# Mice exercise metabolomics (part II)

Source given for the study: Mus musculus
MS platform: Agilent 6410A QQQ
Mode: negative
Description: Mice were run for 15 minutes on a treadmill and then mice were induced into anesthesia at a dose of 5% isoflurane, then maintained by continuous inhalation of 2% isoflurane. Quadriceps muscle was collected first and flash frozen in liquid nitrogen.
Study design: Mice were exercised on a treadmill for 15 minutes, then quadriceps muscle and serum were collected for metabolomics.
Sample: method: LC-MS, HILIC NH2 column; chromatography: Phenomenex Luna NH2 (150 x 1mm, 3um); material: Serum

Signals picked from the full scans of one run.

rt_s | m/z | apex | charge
1612 | 230.926 | 7.5e2 | -
1613 | 155.954 | 2.3e3 | -
1613 | 461.280 | 1.9e3 | -
1613 | 366.893 | 1.5e3 | -
1613 | 259.925 | 1.5e3 | -
1613 | 211.938 | 1.4e3 | -
1613 | 177.047 | 1.2e3 | -
1613 | 491.275 | 9.4e2 | -
1613 | 423.280 | 8.4e2 | -
1613 | 475.295 | 8.1e2 | -
1613 | 291.109 | 7.7e2 | -
1613 | 665.349 | 7.2e2 | -
1614 | 470.264 | 1.3e3 | -
1614 | 490.290 | 8.9e2 | -
1615 | 171.144 | 1.7e3 | -
1615 | 515.289 | 1.4e3 | -
1615 | 280.989 | 1.2e3 | -
1615 | 285.054 | 1.1e3 | -
1616 | 271.165 | 1.8e3 | -
1616 | 171.147 | 1.4e3 | -
1616 | 394.980 | 1.1e3 | -
1616 | 458.227 | 7.9e2 | -
1616 | 404.239 | 7.2e2 | -
1617 | 501.271 | 1.8e3 | -
1617 | 330.980 | 1.6e3 | -
1617 | 380.982 | 1.5e3 | -
1617 | 488.289 | 1.5e3 | -
1617 | 444.247 | 1.5e3 | -
1617 | 1040.039 | 1.4e3 | -
1617 | 444.978 | 1.3e3 | -
1617 | 335.909 | 1.3e3 | -
1617 | 434.302 | 1.1e3 | -
1617 | 115.082 | 1.0e3 | -
1617 | 268.908 | 9.8e2 | -
1617 | 259.823 | 9.4e2 | -
1617 | 486.264 | 7.7e2 | -
1618 | 193.063 | 1.4e3 | -
1618 | 186.981 | 1.4e3 | -
1618 | 517.280 | 1.2e3 | -
1618 | 250.989 | 1.2e3 | -
1618 | 290.912 | 9.1e2 | -
1618 | 407.289 | 9.0e2 | -
1618 | 273.165 | 7.9e2 | -
1619 | 494.974 | 1.6e3 | -
1619 | 447.280 | 1.3e3 | -
1619 | 430.980 | 1.2e3 | -
1619 | 519.279 | 1.2e3 | -
1619 | 544.972 | 1.2e3 | -
1619 | 446.242 | 9.3e2 | -
1619 | 480.977 | 8.3e2 | -
1619 | 591.331 | 7.9e2 | -
1619 | 346.884 | 7.6e2 | -
1619 | 273.160 | 7.5e2 | -
1619 | 415.182 | 7.1e2 | -
1620 | 635.361 | 1.8e3 | -
1620 | 174.065 | 1.6e3 | -
1620 | 199.178 | 1.6e3 | -
1620 | 594.968 | 1.4e3 | -
1620 | 661.376 | 1.2e3 | -
1620 | 479.274 | 1.0e3 | -
1620 | 651.358 | 9.2e2 | -
1620 | 326.032 | 9.0e2 | -
1620 | 116.969 | 8.2e2 | -
1620 | 472.258 | 8.0e2 | -
1620 | 334.151 | 7.8e2 | -
1621 | 694.960 | 1.1e3 | -
1621 | 230.993 | 7.9e2 | -
1621 | 334.156 | 7.2e2 | -
1622 | 209.073 | 1.4e3 | -
1622 | 644.966 | 1.4e3 | -
1622 | 463.279 | 1.3e3 | -
1622 | 529.296 | 9.7e2 | -
1622 | 499.285 | 9.6e2 | -
1622 | 446.250 | 9.5e2 | -
1622 | 679.376 | 7.7e2 | -
1622 | 365.895 | 7.3e2 | -
1622 | 546.315 | 7.2e2 | -
1623 | 449.296 | 1.7e3 | -
1623 | 345.097 | 1.4e3 | -
1623 | 274.059 | 1.3e3 | -
1623 | 192.076 | 1.2e3 | -
1623 | 390.262 | 1.1e3 | -
1623 | 581.370 | 1.1e3 | -
1623 | 377.094 | 1.1e3 | -
1623 | 268.160 | 9.3e2 | -
1623 | 407.282 | 8.4e2 | -
1623 | 129.099 | 8.0e2 | -
1623 | 527.280 | 7.6e2 | -
1623 | 653.360 | 7.1e2 | -
1624 | 281.255 | 2.2e3 | -
1624 | 134.901 | 1.6e3 | -
1624 | 289.914 | 1.2e3 | -
1624 | 663.360 | 1.2e3 | -
1624 | 236.181 | 8.6e2 | -
1624 | 241.223 | 8.3e2 | -
1624 | 607.377 | 7.4e2 | -
1624 | 439.117 | 7.1e2 | -
1625 | 311.912 | 1.3e3 | -
1625 | 221.849 | 1.3e3 | -
1625 | 473.284 | 1.0e3 | -
1625 | 607.386 | 9.3e2 | -
1625 | 437.270 | 7.1e2 | -
1626 | 208.078 | 2.1e3 | -
1626 | 997.015 | 1.4e3 | -
1626 | 1033.988 | 1.2e3 | -
1626 | 470.259 | 1.1e3 | -
1626 | 511.288 | 7.9e2 | -
1627 | 982.997 | 2.1e3 | -
1627 | 59.020 | 1.1e3 | -
1627 | 293.181 | 9.5e2 | -
1627 | 705.995 | 8.7e2 | -
1628 | 329.099 | 8.5e2 | -
1630 | 449.303 | 1.3e3 | -
1630 | 463.292 | 1.1e3 | -
1630 | 637.358 | 8.8e2 | -
1631 | 192.080 | 1.2e3 | -
1631 | 272.896 | 1.1e3 | -
1631 | 444.252 | 1.0e3 | -
1631 | 177.053 | 9.7e2 | -
1633 | 194.918 | 2.2e3 | -
1633 | 250.992 | 1.4e3 | -
1633 | 330.981 | 1.0e3 | -
1634 | 330.093 | 9.7e2 | -
1634 | 117.010 | 7.3e2 | -
1635 | 488.289 | 1.2e3 | -
1635 | 581.370 | 1.1e3 | 1
1635 | 261.131 | 8.7e2 | -
1636 | 173.964 | 2.0e3 | -
1636 | 221.849 | 1.1e3 | -
1636 | 311.913 | 9.9e2 | -
1636 | 253.022 | 9.2e2 | -
1636 | 460.242 | 7.9e2 | -
1636 | 294.895 | 7.6e2 | -
1637 | 297.829 | 1.8e3 | -
1637 | 227.208 | 1.7e3 | -
1637 | 635.360 | 1.5e3 | -
1637 | 199.177 | 1.5e3 | -
1637 | 1040.038 | 1.4e3 | -
1637 | 263.061 | 1.4e3 | -
1637 | 377.092 | 1.2e3 | -
1637 | 335.911 | 1.1e3 | -
1637 | 513.300 | 9.1e2 | -
1637 | 195.913 | 7.9e2 | -
1638 | 433.299 | 2.1e3 | -
1638 | 195.815 | 1.5e3 | -
1638 | 997.019 | 1.1e3 | -
1638 | 449.294 | 1.1e3 | -
1638 | 250.048 | 8.0e2 | -
1638 | 199.812 | 7.8e2 | -
1639 | 331.928 | 1.1e3 | -
1639 | 290.912 | 1.1e3 | -
1639 | 341.043 | 9.4e2 | -
1639 | 504.287 | 8.1e2 | -
1639 | 334.155 | 8.0e2 | -
1639 | 280.992 | 7.8e2 | -
1640 | 330.926 | 2.3e3 | -
1640 | 197.813 | 1.5e3 | -
1640 | 486.258 | 7.4e2 | -
1641 | 517.282 | 8.2e2 | -
1641 | 472.258 | 8.1e2 | -
1641 | 519.285 | 7.7e2 | -
1642 | 250.990 | 1.2e3 | -
1642 | 156.954 | 9.4e2 | -
1642 | 276.059 | 8.7e2 | -
1642 | 505.287 | 7.9e2 | -
1643 | 212.937 | 1.2e3 | -
1643 | 299.830 | 1.1e3 | -
1643 | 997.010 | 1.1e3 | -
1644 | 263.065 | 1.5e3 | -
1645 | 214.921 | 1.6e3 | -
1645 | 241.224 | 8.8e2 | -
1645 | 337.904 | 7.7e2 | -
1645 | 329.103 | 7.1e2 | -
1646 | 208.079 | 2.0e3 | -
1646 | 276.940 | 9.5e2 | -
1646 | 519.278 | 9.3e2 | -
1646 | 330.086 | 7.4e2 | -
1647 | 235.187 | 2.2e3 | -
1647 | 248.051 | 1.6e3 | -
1647 | 171.147 | 1.6e3 | -
1647 | 256.244 | 1.2e3 | -
1647 | 330.976 | 1.1e3 | -
1647 | 517.273 | 9.2e2 | -
1647 | 341.036 | 9.1e2 | -
1648 | 197.816 | 1.6e3 | -
1648 | 390.257 | 9.2e2 | -
1648 | 268.164 | 9.2e2 | -
1648 | 293.185 | 8.2e2 | -
1648 | 197.004 | 8.1e2 | -
1649 | 339.039 | 1.6e3 | -
1649 | 177.046 | 1.2e3 | -
1649 | 444.245 | 1.1e3 | -
1649 | 311.914 | 1.1e3 | -
1649 | 663.359 | 8.9e2 | -
1650 | 227.210 | 1.7e3 | -
1650 | 143.114 | 1.3e3 | -
1650 | 192.076 | 1.1e3 | -
1651 | 257.827 | 1.8e3 | -
1651 | 271.163 | 1.3e3 | -
1651 | 272.891 | 1.3e3 | -
